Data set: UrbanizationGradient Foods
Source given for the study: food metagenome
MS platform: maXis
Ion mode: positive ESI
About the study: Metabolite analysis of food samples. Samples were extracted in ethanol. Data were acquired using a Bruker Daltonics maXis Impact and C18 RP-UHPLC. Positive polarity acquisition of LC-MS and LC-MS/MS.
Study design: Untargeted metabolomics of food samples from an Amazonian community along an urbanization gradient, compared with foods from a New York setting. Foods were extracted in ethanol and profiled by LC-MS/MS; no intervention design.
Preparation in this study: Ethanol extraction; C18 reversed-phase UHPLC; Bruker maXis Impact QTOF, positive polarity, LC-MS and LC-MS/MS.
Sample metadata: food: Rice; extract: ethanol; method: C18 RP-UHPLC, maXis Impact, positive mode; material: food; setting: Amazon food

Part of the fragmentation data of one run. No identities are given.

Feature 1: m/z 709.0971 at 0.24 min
m/z | 88.0763 | 203.0550 | 365.1051 | 540.0061 | 622.0282 | 623.0319 | 624.0322
Int. | 19 | 1 | 7 | 3 | 100 | 15 | 3

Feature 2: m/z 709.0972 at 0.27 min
m/z | 88.0765 | 89.0799 | 365.1046 | 477.9944 | 540.0068 | 622.0285 | 623.0315 | 624.0368
Int. | 17 | 1 | 5 | 2 | 2 | 100 | 13 | 2

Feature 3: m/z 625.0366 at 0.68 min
m/z | 331.9547 | 393.9709 | 413.9772 | 415.9725 | 455.9884 | 475.9928 | 477.9894 | 540.0060 | 541.0084 | 558.0175 | 622.0286 | 623.0315
Int. | 1 | 3 | 2 | 2 | 2 | 3 | 5 | 12 | 2 | 4 | 100 | 20

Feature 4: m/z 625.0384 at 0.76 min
m/z | 331.9530 | 393.9713 | 413.9773 | 415.9733 | 455.9871 | 475.9943 | 477.9895 | 540.0062 | 541.0093 | 558.0174 | 622.0287 | 623.0317
Int. | 1 | 3 | 2 | 1 | 2 | 3 | 5 | 12 | 2 | 4 | 100 | 20

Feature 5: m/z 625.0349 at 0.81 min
m/z | 331.9549 | 351.9603 | 393.9709 | 413.9767 | 415.9730 | 455.9872 | 475.9928 | 477.9897 | 540.0058 | 541.0095 | 558.0169 | 622.0287 | 623.0315
Int. | 1 | 1 | 3 | 2 | 2 | 2 | 3 | 4 | 12 | 2 | 4 | 100 | 20

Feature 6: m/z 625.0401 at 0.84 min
m/z | 331.9531 | 351.9594 | 393.9708 | 413.9765 | 415.9726 | 455.9878 | 475.9947 | 477.9896 | 540.0063 | 541.0092 | 558.0167 | 622.0287 | 623.0312
Int. | 1 | 1 | 2 | 2 | 1 | 2 | 3 | 5 | 12 | 2 | 4 | 100 | 20

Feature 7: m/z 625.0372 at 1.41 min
m/z | 331.9540 | 351.9606 | 393.9713 | 413.9782 | 415.9737 | 455.9874 | 475.9940 | 477.9900 | 540.0067 | 541.0102 | 558.0165 | 622.0287 | 623.0314
Int. | 1 | 1 | 2 | 2 | 2 | 2 | 3 | 4 | 12 | 2 | 4 | 100 | 20

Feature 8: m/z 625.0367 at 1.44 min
m/z | 331.9543 | 393.9702 | 413.9775 | 415.9722 | 455.9882 | 475.9937 | 477.9901 | 540.0065 | 541.0102 | 558.0161 | 622.0287 | 623.0319
Int. | 1 | 3 | 1 | 2 | 2 | 3 | 4 | 11 | 2 | 4 | 100 | 20

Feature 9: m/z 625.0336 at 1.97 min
m/z | 331.9550 | 393.9699 | 413.9771 | 415.9722 | 455.9876 | 475.9943 | 477.9906 | 540.0062 | 541.0096 | 558.0170 | 622.0287 | 623.0317
Int. | 1 | 2 | 2 | 2 | 2 | 3 | 5 | 12 | 1 | 4 | 100 | 20

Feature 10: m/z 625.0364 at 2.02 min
m/z | 331.9537 | 393.9712 | 413.9767 | 415.9730 | 455.9865 | 475.9941 | 477.9897 | 540.0070 | 541.0094 | 558.0171 | 622.0289 | 623.0317
Int. | 1 | 2 | 1 | 2 | 2 | 3 | 5 | 12 | 2 | 4 | 100 | 20

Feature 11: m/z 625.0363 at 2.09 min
m/z | 331.9545 | 351.9617 | 393.9706 | 413.9778 | 415.9721 | 455.9862 | 475.9940 | 477.9896 | 540.0053 | 541.0078 | 558.0173 | 622.0286 | 623.0317
Int. | 1 | 1 | 2 | 2 | 2 | 2 | 2 | 5 | 12 | 2 | 4 | 100 | 20

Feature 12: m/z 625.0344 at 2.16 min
m/z | 331.9535 | 393.9708 | 413.9775 | 415.9729 | 455.9872 | 475.9926 | 477.9897 | 540.0062 | 541.0083 | 558.0171 | 622.0288 | 623.0314
Int. | 1 | 3 | 1 | 2 | 2 | 2 | 4 | 12 | 1 | 4 | 100 | 20

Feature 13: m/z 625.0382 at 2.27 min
m/z | 331.9541 | 393.9706 | 413.9765 | 415.9736 | 455.9866 | 475.9921 | 477.9896 | 540.0062 | 541.0083 | 558.0178 | 622.0285 | 623.0316
Int. | 1 | 3 | 2 | 2 | 2 | 3 | 5 | 12 | 2 | 4 | 100 | 19

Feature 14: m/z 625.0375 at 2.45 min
m/z | 331.9547 | 393.9714 | 413.9769 | 415.9726 | 455.9866 | 475.9935 | 477.9898 | 540.0059 | 541.0089 | 558.0164 | 622.0286 | 623.0317
Int. | 1 | 3 | 1 | 2 | 2 | 3 | 5 | 12 | 2 | 4 | 100 | 19

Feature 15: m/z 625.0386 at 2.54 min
m/z | 331.9539 | 351.9612 | 393.9719 | 413.9765 | 415.9728 | 455.9882 | 475.9938 | 477.9892 | 540.0067 | 541.0091 | 558.0164 | 622.0287 | 623.0319
Int. | 1 | 1 | 2 | 1 | 2 | 2 | 2 | 4 | 11 | 2 | 4 | 100 | 20

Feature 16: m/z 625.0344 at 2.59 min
m/z | 331.9545 | 393.9714 | 413.9761 | 415.9736 | 455.9885 | 475.9942 | 477.9895 | 540.0068 | 541.0094 | 558.0172 | 622.0289 | 623.0322
Int. | 1 | 3 | 2 | 2 | 2 | 2 | 5 | 12 | 2 | 4 | 100 | 19

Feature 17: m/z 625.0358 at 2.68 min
m/z | 331.9544 | 351.9596 | 393.9713 | 413.9768 | 415.9721 | 455.9876 | 475.9931 | 477.9883 | 540.0062 | 541.0085 | 558.0167 | 622.0285 | 623.0316
Int. | 1 | 1 | 2 | 1 | 2 | 2 | 3 | 4 | 12 | 2 | 4 | 100 | 19

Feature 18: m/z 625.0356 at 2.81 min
m/z | 331.9557 | 393.9709 | 413.9786 | 415.9732 | 455.9876 | 475.9953 | 477.9899 | 540.0063 | 541.0090 | 558.0163 | 622.0288 | 623.0317
Int. | 1 | 3 | 1 | 2 | 2 | 2 | 5 | 12 | 2 | 4 | 100 | 20

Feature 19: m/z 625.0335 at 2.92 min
m/z | 331.9545 | 351.9616 | 393.9716 | 413.9786 | 415.9729 | 455.9876 | 475.9928 | 477.9901 | 540.0063 | 541.0105 | 558.0176 | 622.0292 | 623.0323
Int. | 1 | 1 | 3 | 1 | 1 | 2 | 3 | 5 | 12 | 2 | 4 | 100 | 21

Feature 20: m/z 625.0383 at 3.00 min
m/z | 331.9537 | 393.9713 | 413.9771 | 415.9733 | 455.9881 | 475.9945 | 477.9892 | 540.0062 | 541.0078 | 558.0167 | 622.0286 | 623.0311
Int. | 1 | 3 | 2 | 2 | 3 | 3 | 5 | 11 | 2 | 4 | 100 | 20

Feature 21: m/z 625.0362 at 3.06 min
m/z | 331.9536 | 393.9710 | 413.9784 | 415.9734 | 455.9870 | 475.9925 | 477.9899 | 540.0058 | 541.0107 | 558.0159 | 622.0287 | 623.0316
Int. | 1 | 3 | 2 | 2 | 2 | 2 | 4 | 13 | 2 | 3 | 100 | 21

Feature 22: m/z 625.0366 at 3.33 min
m/z | 331.9528 | 393.9713 | 413.9781 | 415.9737 | 455.9883 | 475.9937 | 477.9884 | 540.0062 | 541.0084 | 558.0168 | 622.0287 | 623.0313
Int. | 1 | 3 | 1 | 1 | 2 | 2 | 4 | 12 | 2 | 4 | 100 | 20

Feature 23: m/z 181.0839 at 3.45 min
m/z | 91.0523 | 95.0851 | 108.0041 | 123.0809 | 135.0144 | 136.0213 | 137.0243 | 138.0181 | 150.0005 | 151.0342 | 163.0333 | 164.0412 | 165.0434 | 179.0644
Int. | 5 | 5 | 8 | 15 | 52 | 100 | 14 | 12 | 17 | 5 | 23 | 89 | 6 | 96

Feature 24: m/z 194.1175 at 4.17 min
m/z | 107.0498 | 135.0439 | 136.0475 | 137.0921
Int. | 36 | 100 | 11 | 5

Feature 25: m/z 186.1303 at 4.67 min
m/z | 75.0286 | 84.9595 | 99.0638 | 108.0036 | 122.0054 | 123.0112 | 130.0444 | 138.9680 | 139.0080 | 165.9783 | 166.9803 | 167.9745 | 168.9843
Int. | 4 | 6 | 7 | 28 | 30 | 5 | 7 | 16 | 8 | 100 | 21 | 24 | 5

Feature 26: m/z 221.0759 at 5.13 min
m/z | 105.0710 | 109.0093 | 119.0859 | 121.1027 | 136.0233 | 150.0362 | 151.0367 | 175.0318 | 177.0485 | 179.0389 | 187.1129 | 203.1444 | 219.1758 | 221.0741
Int. | 10 | 13 | 9 | 6 | 25 | 42 | 7 | 6 | 100 | 9 | 11 | 36 | 29 | 86

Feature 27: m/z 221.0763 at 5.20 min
m/z | 91.0542 | 109.0092 | 136.0221 | 139.0070 | 144.0690 | 150.0368 | 177.0485 | 178.0488 | 203.1437 | 221.0752
Int. | 4 | 11 | 13 | 5 | 4 | 25 | 90 | 5 | 5 | 100

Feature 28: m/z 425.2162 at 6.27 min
m/z | 95.0864 | 123.0424 | 137.0618 | 137.1316 | 179.0681 | 181.0834 | 209.0796 | 211.2076 | 229.2154 | 265.1058 | 267.1235 | 285.2439 | 286.2495 | 295.1543
Int. | 10 | 14 | 9 | 6 | 8 | 8 | 11 | 8 | 8 | 9 | 7 | 100 | 13 | 6

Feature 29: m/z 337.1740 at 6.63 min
m/z | 109.0998 | 123.0808 | 137.0604 | 165.0457 | 168.9812 | 197.0798 | 209.0799 | 223.0941 | 235.1359 | 249.1076 | 278.1437 | 335.1516 | 335.1829 | 337.1780
Int. | 5 | 10 | 5 | 6 | 8 | 5 | 9 | 5 | 5 | 4 | 6 | 7 | 5 | 100

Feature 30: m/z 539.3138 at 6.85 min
m/z | 86.0973 | 104.1079 | 105.1109 | 146.9820 | 184.0735 | 237.1154 | 319.1961 | 337.2760 | 338.2770 | 473.1956 | 483.2483 | 484.2512 | 502.3289 | 537.3042
Int. | 3 | 31 | 4 | 19 | 5 | 3 | 4 | 12 | 5 | 4 | 100 | 16 | 5 | 5

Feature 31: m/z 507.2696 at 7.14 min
m/z | 109.1016 | 157.0168 | 176.9929 | 195.0032 | 197.0794 | 209.0784 | 269.0418 | 279.1232 | 313.2739 | 314.2781 | 415.2187 | 433.2336 | 489.2630 | 507.2682
Int. | 8 | 10 | 60 | 91 | 9 | 9 | 14 | 8 | 99 | 25 | 16 | 11 | 7 | 100

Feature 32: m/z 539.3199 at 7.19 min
m/z | 104.1071 | 123.0392 | 146.9839 | 177.0905 | 184.0729 | 209.0799 | 237.1089 | 295.1166 | 339.2896 | 475.2180 | 485.2650 | 504.3445 | 537.3400 | 539.3194
Int. | 13 | 3 | 3 | 2 | 4 | 3 | 2 | 2 | 4 | 2 | 12 | 4 | 100 | 73

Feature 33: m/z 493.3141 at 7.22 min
m/z | 104.1076 | 125.0016 | 139.0064 | 157.0175 | 181.0873 | 184.0737 | 197.0773 | 209.0781 | 243.1199 | 279.1261 | 313.2726 | 323.1409 | 381.1909 | 493.3144
Int. | 5 | 3 | 2 | 2 | 2 | 34 | 2 | 3 | 2 | 2 | 4 | 2 | 2 | 100

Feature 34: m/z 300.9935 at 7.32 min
m/z | 108.0027 | 122.0062 | 135.0134 | 138.9673 | 165.9785 | 166.9841 | 167.9753 | 168.9793 | 224.0440 | 225.0473 | 267.0057 | 268.0137 | 269.0180 | 300.9931
Int. | 2 | 2 | 3 | 4 | 100 | 16 | 10 | 2 | 3 | 2 | 3 | 4 | 3 | 51

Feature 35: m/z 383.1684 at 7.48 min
m/z | 95.0863 | 121.0644 | 123.0416 | 123.0789 | 137.0984 | 138.0644 | 139.0073 | 179.0686 | 181.0833 | 183.0593 | 193.0839 | 251.1256 | 255.1222 | 323.1444
Int. | 43 | 100 | 95 | 57 | 69 | 51 | 48 | 42 | 55 | 51 | 60 | 46 | 49 | 44

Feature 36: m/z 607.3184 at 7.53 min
m/z | 123.0434 | 137.0587 | 173.0753 | 174.0760 | 181.0823 | 193.0833 | 197.0772 | 209.0788 | 293.1380 | 323.1480 | 335.1893 | 339.1433 | 341.1567 | 605.4249
Int. | 17 | 11 | 100 | 14 | 7 | 8 | 11 | 11 | 8 | 13 | 9 | 7 | 8 | 33

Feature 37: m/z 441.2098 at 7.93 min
m/z | 123.0421 | 137.0581 | 153.0532 | 179.0692 | 181.0846 | 209.0781 | 221.1183 | 223.0962 | 225.0746 | 237.1121 | 239.0859 | 251.1259 | 255.1231 | 267.1224
Int. | 100 | 42 | 20 | 37 | 62 | 27 | 35 | 30 | 31 | 39 | 23 | 24 | 36 | 29

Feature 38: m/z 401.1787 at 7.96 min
m/z | 123.0426 | 123.0801 | 125.0611 | 139.0059 | 139.0755 | 151.1487 | 153.0216 | 165.0572 | 179.0651 | 193.0823 | 197.0778 | 265.1064 | 271.1177 | 399.3094
Int. | 20 | 5 | 4 | 5 | 5 | 4 | 4 | 7 | 5 | 4 | 9 | 4 | 4 | 100

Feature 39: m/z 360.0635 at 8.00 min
m/z | 121.1030 | 123.0447 | 123.0816 | 123.1192 | 124.0213 | 139.0049 | 224.0405 | 225.0445 | 226.0428 | 257.0198 | 258.0224 | 259.0185 | 358.3611 | 360.0637
Int. | 3 | 3 | 3 | 4 | 7 | 3 | 72 | 19 | 4 | 35 | 8 | 4 | 4 | 100

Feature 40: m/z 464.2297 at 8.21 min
m/z | 167.9939 | 168.9958 | 169.9901 | 207.0326 | 223.0640 | 224.0644 | 225.0436 | 281.0510 | 282.0518 | 283.0466 | 285.0111 | 299.0625 | 300.0613 | 355.0703
Int. | 100 | 9 | 10 | 22 | 26 | 6 | 29 | 28 | 9 | 7 | 6 | 30 | 11 | 6

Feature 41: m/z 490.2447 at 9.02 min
m/z | 109.1043 | 121.1028 | 123.0440 | 123.0834 | 137.0586 | 167.9944 | 168.9968 | 169.9896 | 179.0680 | 193.0829 | 197.0785 | 209.0775 | 223.0947 | 487.3725
Int. | 8 | 7 | 14 | 6 | 5 | 100 | 9 | 7 | 5 | 6 | 13 | 12 | 6 | 8

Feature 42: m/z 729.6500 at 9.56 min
m/z | 123.0415 | 137.0579 | 179.0704 | 181.0851 | 184.0734 | 197.0788 | 209.0801 | 223.0930 | 237.1126 | 354.3369 | 355.3392 | 376.3177 | 377.3246 | 385.1866
Int. | 25 | 23 | 14 | 14 | 43 | 23 | 31 | 19 | 15 | 91 | 23 | 100 | 22 | 17

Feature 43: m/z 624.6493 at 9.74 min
m/z | 312.3269 | 313.3302 | 314.3339 | 393.9718 | 413.9778 | 415.9722 | 455.9875 | 475.9945 | 477.9889 | 540.0071 | 541.0100 | 558.0168 | 622.0293 | 623.0323
Int. | 66 | 15 | 2 | 3 | 2 | 2 | 2 | 3 | 4 | 11 | 2 | 4 | 100 | 18

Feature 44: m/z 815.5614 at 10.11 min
m/z | 123.0427 | 137.0580 | 184.0742 | 195.0984 | 197.0784 | 209.0786 | 211.0945 | 223.0973 | 253.1042 | 267.1198 | 381.1846 | 385.1805 | 813.4012 | 815.5591
Int. | 7 | 7 | 38 | 3 | 8 | 6 | 4 | 5 | 3 | 3 | 3 | 3 | 3 | 100

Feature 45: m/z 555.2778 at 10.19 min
m/z | 123.0422 | 137.0587 | 179.0689 | 181.0846 | 195.0991 | 197.0797 | 209.0791 | 237.1107 | 251.1271 | 253.1036 | 267.1204 | 295.1174 | 295.1497 | 311.1471
Int. | 100 | 31 | 34 | 37 | 53 | 36 | 72 | 58 | 31 | 31 | 36 | 49 | 45 | 57

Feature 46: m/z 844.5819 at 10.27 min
m/z | 123.0425 | 137.0582 | 181.0842 | 193.0840 | 197.0781 | 209.0782 | 211.0946 | 237.1109 | 255.1191 | 267.1205 | 283.1160 | 311.1471 | 415.1935 | 844.5814
Int. | 6 | 6 | 4 | 3 | 3 | 3 | 3 | 3 | 3 | 2 | 3 | 3 | 2 | 100

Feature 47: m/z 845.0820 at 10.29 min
m/z | 123.0416 | 137.0568 | 179.0687 | 181.0841 | 193.0841 | 197.0782 | 209.0783 | 211.0951 | 223.0972 | 237.1094 | 253.1037 | 267.1226 | 455.2235 | 845.0835
Int. | 9 | 5 | 3 | 3 | 3 | 6 | 6 | 3 | 3 | 3 | 4 | 3 | 3 | 100

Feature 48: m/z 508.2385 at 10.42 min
m/z | 81.0712 | 95.0869 | 109.1019 | 123.0428 | 123.1181 | 135.1188 | 171.1206 | 197.1357 | 209.0795 | 225.1319 | 295.2099 | 296.2134 | 341.2520 | 342.2578
Int. | 6 | 8 | 11 | 8 | 7 | 6 | 8 | 8 | 6 | 6 | 100 | 24 | 38 | 9

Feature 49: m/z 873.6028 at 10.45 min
m/z | 123.0430 | 137.0594 | 181.0846 | 193.0848 | 197.0780 | 211.0965 | 237.1089 | 255.1200 | 281.1382 | 311.1511 | 455.2258 | 459.2206 | 511.2487 | 873.6027
Int. | 6 | 3 | 3 | 3 | 3 | 3 | 3 | 3 | 3 | 2 | 4 | 2 | 2 | 100

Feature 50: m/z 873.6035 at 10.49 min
m/z | 123.0420 | 137.0582 | 181.0821 | 197.0802 | 207.1000 | 209.0796 | 237.1137 | 253.1057 | 267.1202 | 323.1481 | 415.1991 | 447.2912 | 455.2298 | 873.6014
Int. | 5 | 3 | 4 | 4 | 2 | 3 | 4 | 3 | 2 | 3 | 2 | 3 | 4 | 100

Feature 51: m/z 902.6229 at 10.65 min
m/z | 123.0418 | 137.0577 | 195.0977 | 197.0778 | 209.0766 | 211.0933 | 237.1108 | 253.1057 | 255.1195 | 437.2133 | 459.2248 | 471.2303 | 621.4180 | 902.6233
Int. | 4 | 3 | 2 | 3 | 2 | 2 | 3 | 2 | 2 | 2 | 2 | 2 | 2 | 100

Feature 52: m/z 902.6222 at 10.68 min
m/z | 123.0424 | 137.0579 | 179.0679 | 181.0844 | 197.0785 | 209.0796 | 211.0963 | 223.0939 | 267.1217 | 311.1469 | 447.2941 | 471.2180 | 505.3337 | 902.6237
Int. | 4 | 3 | 2 | 2 | 3 | 3 | 2 | 3 | 3 | 3 | 3 | 3 | 2 | 100

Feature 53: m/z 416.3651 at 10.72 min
m/z | 122.0730 | 123.0806 | 135.0807 | 150.0679 | 151.0758 | 152.0809 | 163.0757 | 164.0837 | 165.0898 | 177.0914 | 191.1073 | 192.1098 | 205.1227 | 416.3651
Int. | 2 | 5 | 2 | 18 | 100 | 15 | 2 | 3 | 2 | 9 | 20 | 4 | 3 | 25

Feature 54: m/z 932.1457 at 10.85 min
m/z | 115.0757 | 123.0418 | 123.0802 | 137.0592 | 186.1233 | 197.0800 | 267.1218 | 271.1131 | 447.2884 | 505.3396 | 515.2466 | 622.0232 | 795.5504 | 932.1455
Int. | 2 | 2 | 2 | 2 | 2 | 2 | 1 | 2 | 2 | 2 | 2 | 2 | 2 | 100

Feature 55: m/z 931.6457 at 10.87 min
m/z | 123.0414 | 123.0819 | 137.0593 | 175.1342 | 193.0838 | 197.0784 | 209.0797 | 211.0939 | 267.1187 | 295.1526 | 311.1446 | 489.2379 | 622.0356 | 931.6449
Int. | 2 | 2 | 3 | 2 | 2 | 2 | 1 | 2 | 1 | 1 | 2 | 2 | 2 | 100

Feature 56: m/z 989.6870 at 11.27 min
m/z | 115.0746 | 123.0428 | 123.0824 | 157.1050 | 157.1230 | 175.1330 | 195.1012 | 197.0773 | 209.0791 | 563.3833 | 622.0303 | 737.4985 | 795.5425 | 989.6852
Int. | 2 | 4 | 2 | 2 | 3 | 2 | 2 | 2 | 3 | 2 | 8 | 3 | 2 | 100

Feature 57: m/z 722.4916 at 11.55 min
m/z | 439.2045 | 495.2668 | 496.2710 | 551.3292 | 552.3328 | 553.3364 | 607.3918 | 608.3950 | 609.4000 | 663.4542 | 664.4578 | 665.4597 | 685.4366 | 686.4379
Int. | 11 | 80 | 25 | 100 | 35 | 7 | 95 | 39 | 9 | 70 | 33 | 7 | 38 | 10

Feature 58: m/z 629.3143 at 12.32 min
m/z | 123.0424 | 137.0580 | 181.0831 | 197.0780 | 209.0794 | 237.1090 | 255.1185 | 311.1457 | 323.1467 | 325.1641 | 327.1437 | 329.1574 | 341.1577 | 357.1526
Int. | 63 | 71 | 29 | 63 | 68 | 46 | 38 | 43 | 61 | 36 | 31 | 100 | 35 | 27

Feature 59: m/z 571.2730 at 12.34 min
m/z | 123.0421 | 137.0575 | 181.0841 | 195.1006 | 197.0789 | 209.0786 | 223.0923 | 237.1102 | 251.1261 | 267.1206 | 295.1509 | 311.1497 | 313.1619 | 329.1577
Int. | 100 | 48 | 46 | 44 | 47 | 52 | 32 | 44 | 31 | 39 | 36 | 34 | 30 | 75

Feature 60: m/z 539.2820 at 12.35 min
m/z | 123.0418 | 181.0848 | 193.0839 | 195.0991 | 209.0790 | 237.1109 | 249.1103 | 253.1048 | 267.1205 | 279.1227 | 282.2789 | 295.1143 | 295.1519 | 537.2580
Int. | 90 | 50 | 55 | 59 | 50 | 66 | 37 | 34 | 36 | 38 | 100 | 47 | 52 | 48

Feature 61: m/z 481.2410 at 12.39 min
m/z | 123.0419 | 179.0685 | 181.0843 | 193.0835 | 195.1008 | 209.0795 | 235.1302 | 237.1097 | 251.1269 | 279.1212 | 295.1512 | 479.2247 | 479.2715 | 481.2410
Int. | 100 | 54 | 61 | 42 | 36 | 43 | 36 | 62 | 36 | 31 | 32 | 32 | 39 | 36

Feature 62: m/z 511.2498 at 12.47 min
m/z | 121.0624 | 123.0413 | 137.0577 | 179.0667 | 193.0838 | 197.0787 | 209.0799 | 211.0950 | 223.0946 | 237.1103 | 251.1242 | 265.1052 | 267.1223 | 511.2555
Int. | 29 | 100 | 38 | 35 | 39 | 34 | 66 | 29 | 58 | 61 | 33 | 34 | 52 | 31

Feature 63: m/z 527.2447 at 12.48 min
m/z | 123.0426 | 137.0584 | 181.0840 | 193.0837 | 195.0986 | 197.0781 | 209.0783 | 237.1106 | 251.1249 | 253.1052 | 267.1210 | 279.1230 | 281.1342 | 283.1155
Int. | 100 | 46 | 85 | 42 | 35 | 45 | 72 | 46 | 38 | 38 | 65 | 37 | 35 | 34

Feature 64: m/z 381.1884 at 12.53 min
m/z | 121.0625 | 123.0423 | 137.0574 | 179.0673 | 181.0833 | 193.0835 | 195.0997 | 209.0779 | 223.0940 | 237.1104 | 321.1308 | 323.1477 | 379.1748 | 381.1866
Int. | 34 | 88 | 32 | 29 | 36 | 53 | 36 | 100 | 41 | 44 | 30 | 27 | 27 | 63

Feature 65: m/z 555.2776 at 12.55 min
m/z | 123.0418 | 137.0568 | 179.0684 | 181.0837 | 195.0998 | 197.0797 | 209.0793 | 223.0932 | 235.1332 | 237.1098 | 295.1158 | 295.1542 | 311.1481 | 555.2772
Int. | 100 | 31 | 26 | 52 | 43 | 27 | 56 | 25 | 30 | 60 | 36 | 29 | 35 | 33

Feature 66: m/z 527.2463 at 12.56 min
m/z | 123.0426 | 137.0582 | 181.0836 | 195.0984 | 197.0790 | 209.0792 | 223.0935 | 237.1096 | 251.1248 | 265.1037 | 267.1211 | 283.1171 | 295.1503 | 329.1593
Int. | 81 | 54 | 67 | 40 | 58 | 100 | 65 | 40 | 34 | 35 | 66 | 46 | 37 | 47

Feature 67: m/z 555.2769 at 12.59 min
m/z | 123.0419 | 137.0584 | 181.0836 | 193.0832 | 195.1003 | 197.0782 | 209.0788 | 223.0931 | 237.1092 | 251.1268 | 253.1052 | 295.1177 | 295.1542 | 311.1454
Int. | 100 | 51 | 91 | 68 | 55 | 67 | 62 | 45 | 76 | 50 | 39 | 54 | 43 | 55

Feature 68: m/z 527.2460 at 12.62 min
m/z | 123.0412 | 137.0574 | 179.0679 | 181.0845 | 193.0838 | 197.0786 | 207.0990 | 209.0795 | 223.0934 | 237.1086 | 239.0912 | 265.1045 | 267.1199 | 283.1159
Int. | 100 | 47 | 30 | 77 | 45 | 51 | 29 | 82 | 41 | 49 | 29 | 29 | 55 | 38

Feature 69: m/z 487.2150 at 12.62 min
m/z | 123.0419 | 137.0598 | 179.0679 | 181.0854 | 193.0855 | 195.0990 | 197.0786 | 209.0781 | 211.0945 | 223.0957 | 237.1099 | 255.1219 | 267.1200 | 357.1519
Int. | 94 | 31 | 25 | 33 | 21 | 22 | 47 | 100 | 29 | 27 | 25 | 26 | 26 | 25

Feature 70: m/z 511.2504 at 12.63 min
m/z | 123.0416 | 137.0582 | 177.0898 | 181.0841 | 193.0844 | 195.1007 | 197.0793 | 209.0777 | 237.1097 | 251.1243 | 265.1049 | 267.1198 | 509.2635 | 511.2569
Int. | 100 | 32 | 32 | 44 | 58 | 33 | 38 | 82 | 49 | 39 | 40 | 54 | 42 | 35

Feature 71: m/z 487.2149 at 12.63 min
m/z | 123.0424 | 137.0569 | 165.0512 | 179.0692 | 181.0834 | 193.0832 | 195.1006 | 197.0797 | 209.0788 | 223.0939 | 237.1098 | 255.1221 | 267.1189 | 297.1310
Int. | 76 | 38 | 27 | 22 | 36 | 24 | 25 | 68 | 100 | 39 | 31 | 26 | 24 | 26

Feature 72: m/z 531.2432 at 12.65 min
m/z | 123.0417 | 137.0575 | 181.0844 | 195.1000 | 197.0791 | 209.0775 | 237.1104 | 255.1202 | 267.1224 | 271.1157 | 529.2565 | 529.3793 | 529.4252 | 529.4570
Int. | 100 | 56 | 27 | 30 | 54 | 50 | 30 | 26 | 32 | 22 | 22 | 22 | 29 | 36

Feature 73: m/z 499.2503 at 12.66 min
m/z | 123.0425 | 137.0580 | 177.0900 | 181.0849 | 193.0841 | 195.0998 | 197.0774 | 209.0787 | 223.0952 | 237.1101 | 251.1258 | 255.1203 | 267.1231 | 295.1529
Int. | 100 | 45 | 42 | 72 | 46 | 36 | 57 | 79 | 43 | 72 | 43 | 35 | 39 | 36

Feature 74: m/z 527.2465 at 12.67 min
m/z | 123.0421 | 137.0572 | 179.0674 | 181.0841 | 193.0839 | 197.0801 | 209.0793 | 223.0942 | 237.1096 | 253.1046 | 265.1061 | 267.1205 | 283.1147 | 525.2895
Int. | 100 | 54 | 34 | 55 | 33 | 58 | 88 | 33 | 36 | 31 | 32 | 53 | 40 | 32

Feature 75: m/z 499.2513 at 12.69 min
m/z | 121.0624 | 123.0417 | 137.0578 | 177.0883 | 179.0683 | 181.0843 | 195.0990 | 197.0782 | 209.0788 | 223.0936 | 237.1109 | 253.1035 | 255.1221 | 295.1513
Int. | 23 | 100 | 32 | 24 | 24 | 47 | 32 | 38 | 44 | 29 | 38 | 24 | 27 | 34

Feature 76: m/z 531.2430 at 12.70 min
m/z | 123.0418 | 137.0584 | 181.0836 | 193.0852 | 195.0984 | 197.0796 | 209.0791 | 237.1102 | 251.1263 | 253.1058 | 255.1211 | 267.1199 | 271.1156 | 529.4224
Int. | 100 | 67 | 60 | 37 | 34 | 66 | 61 | 34 | 43 | 33 | 48 | 45 | 37 | 40

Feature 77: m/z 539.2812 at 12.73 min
m/z | 123.0418 | 179.0687 | 181.0842 | 193.0829 | 195.0990 | 209.0787 | 221.1147 | 223.0954 | 237.1090 | 251.1250 | 279.1217 | 293.1345 | 295.1149 | 295.1528
Int. | 100 | 61 | 68 | 54 | 61 | 79 | 53 | 45 | 56 | 45 | 43 | 47 | 64 | 72

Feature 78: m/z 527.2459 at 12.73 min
m/z | 123.0420 | 137.0567 | 181.0828 | 193.0839 | 195.0992 | 197.0777 | 209.0786 | 223.0933 | 237.1084 | 251.1263 | 253.1063 | 267.1215 | 279.1198 | 283.1156
Int. | 100 | 54 | 45 | 37 | 37 | 47 | 95 | 48 | 56 | 29 | 26 | 65 | 33 | 38

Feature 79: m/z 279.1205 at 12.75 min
m/z | 138.0916 | 165.0926 | 189.0883 | 191.1072 | 193.0843 | 219.1006 | 221.1157 | 222.1198 | 223.1305 | 233.1142 | 277.1034 | 277.1395 | 277.1780 | 279.1208
Int. | 11 | 7 | 9 | 10 | 5 | 5 | 61 | 12 | 6 | 7 | 11 | 17 | 24 | 100

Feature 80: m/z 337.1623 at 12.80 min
m/z | 123.0428 | 163.0738 | 193.0854 | 209.0779 | 223.0931 | 235.1326 | 265.1054 | 277.1420 | 277.1792 | 279.1215 | 335.1509 | 335.1828 | 335.2191 | 337.1616
Int. | 32 | 20 | 36 | 100 | 23 | 30 | 18 | 54 | 35 | 45 | 52 | 53 | 58 | 78

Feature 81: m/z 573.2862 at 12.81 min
m/z | 123.0414 | 137.0577 | 179.0682 | 181.0830 | 193.0854 | 195.0987 | 197.0799 | 209.0780 | 223.0952 | 237.1100 | 255.1197 | 311.1461 | 329.1578 | 573.2930
Int. | 100 | 39 | 25 | 51 | 26 | 32 | 58 | 42 | 25 | 25 | 32 | 29 | 53 | 26

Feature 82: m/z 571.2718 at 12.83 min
m/z | 123.0418 | 137.0581 | 181.0843 | 195.1009 | 197.0787 | 209.0778 | 237.1096 | 251.1275 | 253.1064 | 255.1196 | 267.1214 | 311.1452 | 313.1605 | 329.1575
Int. | 100 | 36 | 35 | 29 | 62 | 49 | 52 | 25 | 31 | 37 | 32 | 31 | 26 | 46

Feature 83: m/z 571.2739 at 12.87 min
m/z | 123.0420 | 137.0570 | 181.0834 | 193.0826 | 195.0993 | 197.0785 | 209.0775 | 237.1098 | 251.1246 | 253.1059 | 255.1198 | 267.1196 | 311.1469 | 329.1554
Int. | 100 | 59 | 50 | 50 | 39 | 70 | 58 | 75 | 42 | 42 | 38 | 44 | 40 | 64

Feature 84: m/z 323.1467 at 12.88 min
m/z | 123.0415 | 177.0892 | 181.0812 | 183.0629 | 191.0664 | 193.0835 | 209.0782 | 235.1316 | 237.1092 | 263.1245 | 265.1045 | 321.1288 | 321.1685 | 323.1452
Int. | 21 | 25 | 15 | 15 | 31 | 29 | 38 | 32 | 21 | 15 | 74 | 21 | 29 | 100

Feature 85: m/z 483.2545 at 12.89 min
m/z | 121.0633 | 123.0424 | 137.0578 | 179.0690 | 181.0834 | 193.0837 | 197.0776 | 209.0792 | 223.0937 | 237.1087 | 253.1065 | 267.1221 | 295.1521 | 481.2685
Int. | 31 | 100 | 46 | 42 | 54 | 32 | 29 | 68 | 44 | 75 | 29 | 32 | 35 | 30

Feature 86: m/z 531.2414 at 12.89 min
m/z | 123.0422 | 137.0574 | 179.0691 | 181.0832 | 193.0838 | 195.0974 | 197.0797 | 209.0786 | 211.0945 | 237.1080 | 255.1194 | 267.1195 | 271.1147 | 529.4221
Int. | 100 | 63 | 26 | 47 | 24 | 28 | 66 | 49 | 24 | 27 | 32 | 24 | 33 | 22

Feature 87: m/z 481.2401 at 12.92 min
m/z | 123.0420 | 137.0582 | 163.0738 | 177.0882 | 179.0679 | 181.0830 | 193.0842 | 209.0773 | 223.0927 | 235.1308 | 237.1097 | 251.1260 | 295.1516 | 479.2533
Int. | 100 | 31 | 33 | 43 | 46 | 59 | 49 | 52 | 32 | 61 | 72 | 45 | 34 | 38

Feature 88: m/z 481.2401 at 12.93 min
m/z | 123.0419 | 163.0756 | 177.0897 | 179.1036 | 181.0838 | 193.0837 | 209.0790 | 235.1306 | 237.1099 | 251.1245 | 267.1203 | 277.1428 | 293.1384 | 295.1506
Int. | 100 | 35 | 42 | 33 | 63 | 57 | 35 | 40 | 79 | 34 | 37 | 38 | 40 | 43

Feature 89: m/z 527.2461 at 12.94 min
m/z | 123.0416 | 137.0578 | 181.0837 | 195.0991 | 197.0795 | 207.0994 | 209.0790 | 237.1096 | 251.1253 | 253.1035 | 267.1187 | 283.1153 | 295.1535 | 525.2734
Int. | 100 | 41 | 62 | 31 | 36 | 23 | 77 | 51 | 28 | 23 | 57 | 47 | 29 | 24

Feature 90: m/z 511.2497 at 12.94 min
m/z | 121.0626 | 123.0425 | 137.0578 | 179.0693 | 181.0842 | 195.0986 | 197.0776 | 209.0785 | 237.1100 | 251.1236 | 253.1037 | 267.1201 | 509.2648 | 511.2525
Int. | 31 | 100 | 49 | 41 | 37 | 40 | 38 | 50 | 70 | 34 | 33 | 62 | 36 | 40

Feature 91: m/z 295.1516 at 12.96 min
m/z | 123.0424 | 179.0683 | 193.0831 | 195.0992 | 207.0987 | 223.0997 | 235.0963 | 235.1287 | 236.1301 | 237.1091 | 238.1133 | 293.1359 | 293.1715 | 295.1517
Int. | 22 | 80 | 11 | 20 | 18 | 10 | 33 | 23 | 14 | 100 | 9 | 21 | 23 | 26

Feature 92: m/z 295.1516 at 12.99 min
m/z | 123.0418 | 179.0675 | 179.1048 | 195.0990 | 207.0994 | 221.1134 | 223.0945 | 235.0936 | 235.1301 | 237.1103 | 238.1156 | 293.1356 | 293.1704 | 295.1501
Int. | 13 | 100 | 10 | 36 | 16 | 13 | 20 | 43 | 18 | 91 | 12 | 37 | 21 | 25

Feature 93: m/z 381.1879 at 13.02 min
m/z | 121.0627 | 123.0419 | 137.0565 | 179.0688 | 181.0831 | 193.0824 | 209.0780 | 223.0949 | 237.1095 | 321.1320 | 323.1470 | 379.1741 | 379.2045 | 381.1872
Int. | 54 | 61 | 29 | 45 | 36 | 46 | 100 | 54 | 52 | 32 | 37 | 34 | 34 | 56
